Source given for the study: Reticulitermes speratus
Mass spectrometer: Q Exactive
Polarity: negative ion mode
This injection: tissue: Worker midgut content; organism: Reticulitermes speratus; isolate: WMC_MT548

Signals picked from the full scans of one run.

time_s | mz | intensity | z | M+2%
1772 | 459.8384 | 2.4e4 | - | -
1772 | 335.8615 | 1.9e4 | - | -
1772 | 941.4764 | 1.4e4 | - | -
1772 | 830.4976 | 1.4e4 | - | -
1772 | 289.9372 | 1.4e4 | - | -
1774 | 414.9111 | 1.4e4 | - | -
1776 | 876.5602 | 2.0e4 | - | -
1778 | 462.8790 | 4.3e4 | - | -
1778 | 338.8870 | 2.0e4 | - | -
1778 | 384.9344 | 1.3e4 | - | -
1779 | 270.8908 | 1.8e4 | - | -
1779 | 601.7935 | 1.5e4 | - | -
1779 | 257.9592 | 1.4e4 | - | -
1785 | 807.5022 | 4.2e4 | 1 | -
1785 | 475.8112 | 2.0e4 | - | -
1787 | 660.7081 | 4.0e4 | - | -
1787 | 500.7832 | 2.8e4 | - | -
1789 | 463.3274 | 4.5e4 | 1 | -
1789 | 909.5335 | 1.8e4 | 1 | -
1789 | 630.8008 | 1.7e4 | - | -
1790 | 663.4597 | 2.5e4 | - | -
1790 | 614.8284 | 2.4e4 | - | -
1790 | 294.9533 | 1.8e4 | - | -
1790 | 631.4818 | 1.7e4 | - | -
1790 | 290.9337 | 1.4e4 | - | -
1792 | 343.0446 | 1.5e4 | - | -
1793 | 317.8795 | 1.7e4 | - | -
1793 | 325.8618 | 1.7e4 | - | -
1793 | 283.9289 | 1.3e4 | - | -
1795 | 748.5129 | 4.0e4 | - | -
1795 | 683.4741 | 1.8e4 | - | -
1798 | 368.8886 | 1.3e4 | - | -
1800 | 504.8016 | 4.2e4 | - | -
1800 | 566.7730 | 1.9e4 | - | -
1800 | 264.0298 | 1.8e4 | - | -
1800 | 550.7985 | 1.7e4 | - | -
1804 | 788.5071 | 3.9e4 | 1 | -
1804 | 749.5165 | 2.2e4 | - | -
1806 | 443.8310 | 2.0e4 | - | -
1808 | 411.8814 | 1.5e4 | - | -
1808 | 608.8095 | 1.4e4 | - | -
1808 | 858.5208 | 1.4e4 | - | -
1809 | 824.5433 | 2.9e4 | 1 | -
1809 | 412.8642 | 2.8e4 | - | -
1809 | 568.8305 | 1.7e4 | - | -
1811 | 769.5015 | 3.1e4 | - | -
1811 | 627.4861 | 1.9e4 | - | -
1811 | 308.9603 | 1.5e4 | - | -
1812 | 829.5318 | 1.3e4 | - | -
1814 | 471.8359 | 4.1e4 | - | -
1814 | 309.8560 | 2.9e4 | - | -
1814 | 447.9224 | 1.7e4 | - | -
1814 | 588.7633 | 1.7e4 | - | -
1814 | 437.9890 | 1.6e4 | - | -
1814 | 265.8504 | 1.4e4 | - | -
1814 | 369.9212 | 1.3e4 | - | -
1817 | 416.8459 | 4.5e4 | - | -
1817 | 356.8301 | 4.3e4 | - | -
1817 | 348.8587 | 4.1e4 | - | -
1817 | 432.8199 | 3.4e4 | - | -
1817 | 557.8319 | 3.0e4 | - | -
1817 | 371.0038 | 2.0e4 | - | -
1817 | 572.7887 | 1.8e4 | - | -
1817 | 353.8555 | 1.5e4 | - | -
1817 | 492.8048 | 1.4e4 | - | -
1817 | 381.8598 | 1.4e4 | - | -
1822 | 780.5385 | 4.1e4 | - | -
1822 | 955.4851 | 3.1e4 | 2 | -
1823 | 693.4701 | 2.9e4 | 1 | -
1825 | 307.8556 | 3.7e4 | - | -
1825 | 721.5494 | 1.6e4 | - | -
1825 | 375.8436 | 1.5e4 | - | -
1826 | 496.8251 | 1.3e4 | - | -
1828 | 432.8557 | 2.7e4 | - | -
1830 | 728.4480 | 2.0e4 | - | -
1831 | 523.8486 | 1.9e4 | - | -
1831 | 480.8515 | 1.7e4 | - | -
1831 | 585.8190 | 1.5e4 | - | -
1833 | 883.5332 | 2.5e4 | - | -
1833 | 369.8595 | 2.0e4 | - | -
1833 | 543.7993 | 1.7e4 | - | -
1833 | 607.8105 | 1.4e4 | - | -
1835 | 677.4764 | 1.8e4 | - | -
1835 | 516.8169 | 1.6e4 | - | -
1837 | 487.8100 | 1.7e4 | - | -
1839 | 400.9083 | 2.5e4 | - | -
1839 | 592.8355 | 1.8e4 | - | -
1839 | 254.9053 | 1.3e4 | - | -
1841 | 703.2618 | 1.6e4 | - | -
1841 | 733.5501 | 1.5e4 | - | -
1845 | 725.4839 | 3.0e4 | - | -
1845 | 741.4577 | 2.0e4 | - | -
1847 | 350.8574 | 3.7e4 | - | -
1847 | 309.8557 | 3.3e4 | - | -
1847 | 500.7830 | 3.2e4 | - | -
1847 | 434.8918 | 2.8e4 | - | -
1847 | 377.8439 | 2.0e4 | - | -
1847 | 266.9680 | 1.8e4 | - | -
1847 | 353.8552 | 1.7e4 | - | -
1847 | 557.8320 | 1.6e4 | - | -
1847 | 445.8315 | 1.5e4 | - | -
1847 | 252.9159 | 1.5e4 | - | -
1847 | 363.9542 | 1.5e4 | - | -
1847 | 550.7972 | 1.4e4 | - | -
1847 | 440.9238 | 1.4e4 | - | -
1847 | 421.8418 | 1.3e4 | - | -
1849 | 630.3768 | 1.8e4 | - | -
1849 | 975.9948 | 1.5e4 | - | -
1849 | 307.9367 | 1.4e4 | - | -
1849 | 601.7931 | 1.3e4 | - | -
1851 | 465.3060 | 3.9e4 | - | -
1851 | 505.8013 | 1.6e4 | - | -
1852 | 648.3860 | 1.3e4 | - | -
1854 | 917.4786 | 3.4e4 | 1 | -
1854 | 617.5013 | 3.0e4 | - | -
1854 | 852.5583 | 1.8e4 | - | -
1854 | 434.8182 | 1.3e4 | - | -
1859 | 496.1560 | 1.3e4 | - | -
1860 | 904.9627 | 2.5e4 | - | -
1860 | 437.9887 | 1.5e4 | - | -
1862 | 344.8766 | 2.5e4 | - | -
1862 | 448.8302 | 1.6e4 | - | -
1862 | 897.4969 | 1.6e4 | - | -
1862 | 452.8490 | 1.5e4 | - | -
1864 | 1035.4815 | 1.9e4 | - | -
1868 | 1013.4886 | 1.6e4 | - | -
1870 | 409.9551 | 2.2e4 | - | -
1873 | 289.8851 | 3.1e4 | - | -
1873 | 299.9601 | 3.1e4 | - | -
1873 | 762.5292 | 2.6e4 | - | -
1873 | 754.4623 | 2.3e4 | - | -
1873 | 735.5203 | 1.9e4 | - | -
1873 | 230.9855 | 1.9e4 | - | -
1873 | 260.9319 | 1.8e4 | - | -
1873 | 240.9020 | 1.5e4 | - | -
1873 | 376.8905 | 1.5e4 | - | -
1873 | 315.0496 | 1.4e4 | - | -
1873 | 233.9925 | 1.3e4 | - | -
1875 | 1011.4800 | 4.5e4 | - | -
1875 | 1027.4486 | 2.7e4 | 1 | -
1875 | 957.5025 | 2.6e4 | - | -
1875 | 277.1441 | 2.0e4 | - | -
1875 | 369.8695 | 1.7e4 | - | -
1875 | 278.9869 | 1.6e4 | - | -
1877 | 629.5009 | 4.2e4 | 1 | -
1877 | 959.4555 | 3.9e4 | - | -
1877 | 758.5403 | 3.2e4 | - | -
1877 | 257.9540 | 2.8e4 | - | -
1877 | 660.7064 | 2.5e4 | - | -
1877 | 958.4521 | 2.3e4 | - | -
1877 | 1057.4742 | 1.8e4 | - | -
1877 | 399.8532 | 1.5e4 | - | -
1877 | 933.4645 | 1.5e4 | - | -
1877 | 293.1756 | 1.4e4 | - | -
1877 | 313.2380 | 1.4e4 | - | -
1879 | 758.4962 | 2.1e4 | - | -
1879 | 265.8502 | 1.3e4 | - | -
1881 | 874.4576 | 4.2e4 | 2 | -
1881 | 225.9594 | 3.5e4 | - | -
1881 | 905.4644 | 2.7e4 | - | -
1881 | 428.8379 | 2.3e4 | - | -
1883 | 468.8949 | 1.6e4 | - | -
1883 | 321.9035 | 1.4e4 | - | -
1885 | 552.4619 | 2.0e4 | - | -
1885 | 425.8410 | 1.9e4 | - | -
1885 | 759.4675 | 1.6e4 | - | -
1885 | 568.8304 | 1.4e4 | - | -
1885 | 445.8313 | 1.4e4 | - | -
1887 | 316.8755 | 1.3e4 | - | -
1887 | 266.9517 | 1.3e4 | - | -
1889 | 341.8796 | 2.4e4 | - | -
1889 | 484.8691 | 2.3e4 | - | -
1889 | 294.9531 | 2.0e4 | - | -
1889 | 253.9600 | 1.5e4 | - | -
1889 | 487.8096 | 1.4e4 | - | -
1889 | 254.9260 | 1.3e4 | - | -
1891 | 871.5337 | 2.4e4 | - | -
1891 | 775.5609 | 1.9e4 | - | -
1894 | 727.4997 | 3.7e4 | - | -
1894 | 442.8820 | 1.9e4 | - | -
1894 | 291.8829 | 1.6e4 | - | -
1894 | 584.8045 | 1.4e4 | - | -
1894 | 601.7925 | 1.3e4 | - | -
1895 | 850.5593 | 4.3e4 | 1 | 80
1895 | 743.4732 | 2.2e4 | - | -
1895 | 434.1639 | 1.8e4 | - | -
1895 | 815.5521 | 1.5e4 | - | -
1897 | 707.4859 | 1.6e4 | - | -
1897 | 338.8664 | 1.3e4 | - | -
1901 | 283.9288 | 1.3e4 | - | -
1903 | 824.4379 | 2.4e4 | - | -
1903 | 508.8721 | 1.7e4 | - | -
1903 | 354.8609 | 1.6e4 | - | -
1903 | 304.9385 | 1.5e4 | - | -
1903 | 536.8087 | 1.5e4 | - | -
1905 | 883.5331 | 3.4e4 | 1 | -
1905 | 343.0445 | 1.5e4 | - | -
1905 | 431.9953 | 1.4e4 | - | -
1907 | 978.5050 | 1.9e4 | - | -
1907 | 377.9371 | 1.8e4 | - | -
1907 | 843.5477 | 1.6e4 | - | -
1907 | 786.4250 | 1.4e4 | - | -
1907 | 334.8648 | 1.4e4 | - | -
1909 | 852.5739 | 3.1e4 | - | -
1909 | 648.3863 | 3.0e4 | 1 | -
1909 | 632.3915 | 2.7e4 | - | -
1909 | 280.9401 | 1.8e4 | - | -
1909 | 816.5294 | 1.6e4 | - | -
1912 | 469.1369 | 3.2e4 | - | -
1912 | 768.5152 | 2.7e4 | - | -
1912 | 563.1270 | 2.1e4 | - | -
1912 | 858.5097 | 2.0e4 | - | -
1912 | 428.8229 | 1.5e4 | - | -
1912 | 874.4846 | 1.4e4 | - | -
1912 | 325.8616 | 1.4e4 | - | -
1912 | 572.7886 | 1.3e4 | - | -
1913 | 591.3277 | 3.0e4 | - | -
1913 | 713.4943 | 2.6e4 | - | -
1913 | 530.8649 | 2.3e4 | - | -
1913 | 363.9547 | 2.0e4 | - | -
1913 | 690.4339 | 1.5e4 | - | -
1913 | 510.8684 | 1.5e4 | - | -
1913 | 266.9682 | 1.4e4 | - | -
1913 | 286.8646 | 1.4e4 | - | -
1913 | 374.8454 | 1.3e4 | - | -
1915 | 367.9060 | 4.4e4 | - | -
1915 | 500.7830 | 4.0e4 | - | -
1915 | 315.8923 | 3.9e4 | - | -
1915 | 379.9351 | 3.8e4 | - | -
1915 | 383.8797 | 3.7e4 | 1 | -
1915 | 236.9289 | 3.7e4 | - | -
1915 | 327.9549 | 3.5e4 | - | -
1915 | 232.9309 | 3.3e4 | - | -
1915 | 361.8890 | 3.3e4 | - | -
1915 | 348.9836 | 3.0e4 | - | -
1915 | 416.8455 | 3.0e4 | - | -
1915 | 778.5567 | 2.9e4 | - | -
1915 | 482.8101 | 2.6e4 | - | -
1915 | 440.7904 | 2.6e4 | - | -
1915 | 434.8923 | 2.2e4 | - | -
1915 | 703.2602 | 2.1e4 | - | -
1915 | 261.8506 | 2.0e4 | - | -
1915 | 221.9461 | 2.0e4 | - | -
1915 | 447.9220 | 1.9e4 | - | -
1915 | 432.8194 | 1.9e4 | - | -
1915 | 520.7754 | 1.7e4 | - | -
1915 | 279.8564 | 1.6e4 | - | -
1915 | 253.9183 | 1.6e4 | - | -
1915 | 257.9127 | 1.6e4 | - | -
1915 | 450.8660 | 1.5e4 | - | -
1915 | 348.8689 | 1.5e4 | - | -
1915 | 443.8309 | 1.5e4 | - | -
1915 | 354.8510 | 1.5e4 | - | -
1915 | 588.7635 | 1.4e4 | - | -
1915 | 508.7775 | 1.4e4 | - | -
1915 | 458.8594 | 1.4e4 | - | -
1915 | 338.8869 | 1.3e4 | - | -
1915 | 614.8265 | 1.3e4 | - | -
1915 | 306.9091 | 1.3e4 | - | -
1915 | 492.8041 | 1.3e4 | - | -
1915 | 330.8986 | 1.3e4 | - | -
1915 | 453.8814 | 1.3e4 | - | -
1917 | 356.9215 | 1.8e4 | - | -
1917 | 789.5455 | 1.7e4 | - | -
1917 | 514.2741 | 1.7e4 | - | -
1917 | 333.8940 | 1.5e4 | - | -
1917 | 698.9094 | 1.5e4 | - | -
1917 | 293.1756 | 1.4e4 | - | -
1917 | 264.8736 | 1.3e4 | - | -
1919 | 264.0297 | 2.6e4 | - | -
1919 | 720.4445 | 2.2e4 | - | -
1919 | 472.8349 | 1.9e4 | - | -
1919 | 359.8695 | 1.5e4 | - | -
1919 | 369.8696 | 1.4e4 | - | -
1919 | 440.9231 | 1.4e4 | - | -
1919 | 363.8915 | 1.4e4 | - | -
1919 | 946.5627 | 1.4e4 | - | -
1922 | 606.3764 | 1.6e4 | - | -
1922 | 295.0428 | 1.5e4 | - | -
1922 | 411.8811 | 1.3e4 | - | -
1926 | 671.5122 | 3.5e4 | - | -
1926 | 557.8321 | 1.6e4 | - | -
1928 | 224.9645 | 1.5e4 | - | -
1928 | 883.5391 | 1.4e4 | - | -
1928 | 453.8205 | 1.4e4 | - | -
1930 | 953.5344 | 2.0e4 | - | -
1930 | 540.8223 | 1.9e4 | - | -
1930 | 608.8094 | 1.5e4 | - | -
1930 | 335.8614 | 1.4e4 | - | -
1932 | 986.4968 | 2.6e4 | 2 | -
1932 | 737.5356 | 2.1e4 | - | -
1932 | 1009.5001 | 2.0e4 | - | -
1932 | 969.5034 | 1.7e4 | - | -
1932 | 809.5158 | 1.5e4 | - | -
1934 | 375.8770 | 1.8e4 | - | -
1934 | 790.5780 | 1.6e4 | - | -
1936 | 662.4749 | 3.7e4 | - | -
1938 | 814.5586 | 1.7e4 | - | -
1938 | 836.4793 | 1.6e4 | - | -
1941 | 890.4535 | 2.5e4 | - | -
1943 | 936.4704 | 3.1e4 | 2 | -
1943 | 364.8685 | 3.1e4 | - | -
1943 | 874.4816 | 2.6e4 | - | -
1943 | 796.4660 | 1.3e4 | - | -
1945 | 766.5149 | 2.3e4 | 1 | -
1945 | 461.8054 | 1.6e4 | - | -
1945 | 491.3399 | 1.3e4 | - | -
1947 | 309.8558 | 3.2e4 | - | -
1947 | 428.7942 | 2.1e4 | - | -
1947 | 588.7627 | 1.5e4 | - | -
1949 | 554.4775 | 4.2e4 | 1 | -
1949 | 712.5088 | 3.4e4 | - | -
1949 | 434.8916 | 1.6e4 | - | -
1949 | 268.0068 | 1.5e4 | - | -
1949 | 912.5178 | 1.4e4 | - | -
1951 | 726.5063 | 3.3e4 | - | -
1951 | 788.4410 | 2.1e4 | 1 | -
1953 | 903.5186 | 3.3e4 | - | -
1953 | 533.8062 | 1.9e4 | - | -
1953 | 361.9701 | 1.9e4 | - | -
1953 | 354.8608 | 1.6e4 | - | -
1953 | 427.8559 | 1.6e4 | - | -
1953 | 384.8625 | 1.5e4 | - | -
1953 | 779.5513 | 1.5e4 | - | -
1955 | 756.4787 | 4.5e4 | - | -
1955 | 271.9210 | 1.4e4 | - | -
1957 | 662.4757 | 3.1e4 | - | -
1957 | 772.4523 | 3.0e4 | - | -
1957 | 494.8256 | 2.5e4 | - | -
1957 | 555.7969 | 1.4e4 | - | -
1957 | 305.9170 | 1.3e4 | - | -
1959 | 727.4780 | 4.4e4 | 1 | -
1959 | 296.8817 | 2.2e4 | - | -
1959 | 501.8575 | 2.0e4 | - | -
1961 | 795.4659 | 1.7e4 | - | -
1961 | 292.9867 | 1.3e4 | - | -
1963 | 500.8433 | 2.3e4 | - | -
1963 | 416.8317 | 1.3e4 | - | -
1965 | 232.9308 | 3.4e4 | - | -
1965 | 307.9369 | 1.4e4 | - | -
1967 | 828.5740 | 3.2e4 | - | -
1967 | 343.0444 | 1.6e4 | - | -
1969 | 493.3368 | 4.3e4 | - | -
1969 | 959.5204 | 3.3e4 | - | -
1969 | 919.5054 | 2.9e4 | - | -
1969 | 281.0026 | 1.7e4 | - | -
1972 | 417.3201 | 4.5e4 | - | -
1972 | 558.1886 | 4.3e4 | - | -
1972 | 503.3341 | 3.9e4 | 1 | -
1972 | 533.2892 | 3.7e4 | - | -
1972 | 801.5489 | 3.2e4 | - | -
1972 | 726.5058 | 3.1e4 | - | -
1972 | 559.1909 | 3.0e4 | - | -
1972 | 652.3113 | 2.9e4 | - | -
1972 | 548.1590 | 1.8e4 | - | -
1972 | 327.8767 | 1.7e4 | - | -
1972 | 343.1235 | 1.4e4 | - | -
1974 | 257.9187 | 4.4e4 | - | -
1974 | 516.2394 | 3.2e4 | - | -
1974 | 491.3401 | 2.7e4 | - | -
1974 | 562.2422 | 1.5e4 | - | -
1974 | 557.8310 | 1.4e4 | - | -
1976 | 490.2401 | 1.8e4 | - | -
1976 | 288.9270 | 1.5e4 | - | -
1979 | 761.5151 | 4.5e4 | - | -
1979 | 818.4481 | 4.1e4 | - | -
1979 | 400.9080 | 3.0e4 | - | -
1979 | 560.1855 | 2.7e4 | - | -
1979 | 506.2105 | 1.9e4 | - | -
1981 | 840.4386 | 2.7e4 | - | -
1981 | 520.2382 | 2.6e4 | - | -
1981 | 412.8638 | 2.6e4 | - | -
1981 | 522.2584 | 2.2e4 | - | -
1981 | 459.8381 | 1.8e4 | - | -
1981 | 500.7836 | 1.6e4 | - | -
1981 | 270.8907 | 1.4e4 | - | -
1983 | 348.8585 | 3.5e4 | - | -
1983 | 317.9648 | 3.2e4 | - | -
1983 | 302.9429 | 1.9e4 | - | -
1983 | 434.8915 | 1.8e4 | - | -
1983 | 378.9799 | 1.5e4 | - | -
1983 | 349.9440 | 1.3e4 | - | -
1985 | 846.5839 | 3.1e4 | - | -
1985 | 800.5445 | 2.9e4 | - | -
1985 | 916.5378 | 2.1e4 | - | -
1985 | 1000.5020 | 2.0e4 | - | -
1985 | 505.2941 | 1.9e4 | - | -
1985 | 241.9458 | 1.9e4 | - | -
1985 | 273.8811 | 1.8e4 | - | -
1985 | 520.7749 | 1.5e4 | - | -
1985 | 346.0548 | 1.3e4 | - | -
1987 | 860.5157 | 2.4e4 | - | -
1987 | 540.8217 | 1.8e4 | - | -
1987 | 437.9886 | 1.5e4 | - | -
1987 | 432.8188 | 1.4e4 | - | -
1990 | 356.8298 | 2.5e4 | - | -
1990 | 792.5649 | 2.5e4 | - | -
1990 | 242.9750 | 1.4e4 | - | -
1992 | 991.5047 | 3.5e4 | - | -
1992 | 1013.4959 | 3.4e4 | - | -
